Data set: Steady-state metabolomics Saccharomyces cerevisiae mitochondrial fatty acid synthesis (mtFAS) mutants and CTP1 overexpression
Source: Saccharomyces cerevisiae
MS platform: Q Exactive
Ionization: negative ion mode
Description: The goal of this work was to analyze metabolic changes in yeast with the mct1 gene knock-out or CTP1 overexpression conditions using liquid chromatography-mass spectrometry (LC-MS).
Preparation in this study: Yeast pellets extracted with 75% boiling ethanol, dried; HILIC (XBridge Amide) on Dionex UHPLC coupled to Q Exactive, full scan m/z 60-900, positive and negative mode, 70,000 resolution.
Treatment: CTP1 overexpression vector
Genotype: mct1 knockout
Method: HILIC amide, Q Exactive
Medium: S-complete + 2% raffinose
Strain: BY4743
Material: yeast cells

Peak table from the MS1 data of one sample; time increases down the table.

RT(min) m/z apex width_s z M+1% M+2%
5.05 563.347 2.4e6 1 - - -
5.05 655.396 1.4e6 3 - - -
5.07 243.135 2.4e6 1 - - -
5.07 233.973 2.3e6 3 - - -
5.07 118.005 2.1e6 2 - - -
5.07 133.041 3.9e6 2 - - -
5.08 82.030 5.1e6 4 - - -
5.08 82.041 4.0e6 3 - - -
5.08 106.045 3.1e6 2 - - -
5.08 121.028 2.9e6 2 - - -
5.08 97.005 1.9e6 2 - - -
5.08 124.016 1.8e6 2 - - -
5.08 121.056 1.6e6 3 - - -
5.08 77.015 1.6e6 2 - - -
5.08 106.046 1.2e6 2 - - -
5.09 131.041 2.7e6 3 - - -
5.09 120.061 1.4e6 4 - - -
5.10 536.319 6.8e6 3 - - -
5.10 170.024 4.3e6 3 - - -
5.10 172.021 1.6e6 3 - - -
5.10 129.020 1.5e6 9 - - -
5.10 190.055 1.6e6 2 - - -
5.11 134.043 1.0e7 2 - - -
5.11 135.895 4.4e6 2 - - -
5.11 132.901 2.6e6 2 - - -
5.14 107.025 8.7e6 4 - - -
5.14 107.038 5.1e6 2 - - -
5.14 106.045 5.0e6 1 - - -
5.14 97.005 2.6e6 3 - - -
5.14 118.005 2.6e6 1 - - -
5.14 91.034 1.9e6 4 - - -
5.14 106.047 1.8e6 2 - - -
5.14 145.016 1.7e6 2 - - -
5.14 108.034 1.4e6 3 - - -
5.14 130.029 1.3e6 8 - - -
5.14 120.044 1.2e6 8 - - -
5.15 82.041 4.8e6 5 - - -
5.15 82.030 4.4e6 2 - - -
5.15 132.040 3.6e6 3 - - -
5.15 148.063 2.8e6 45 - - -
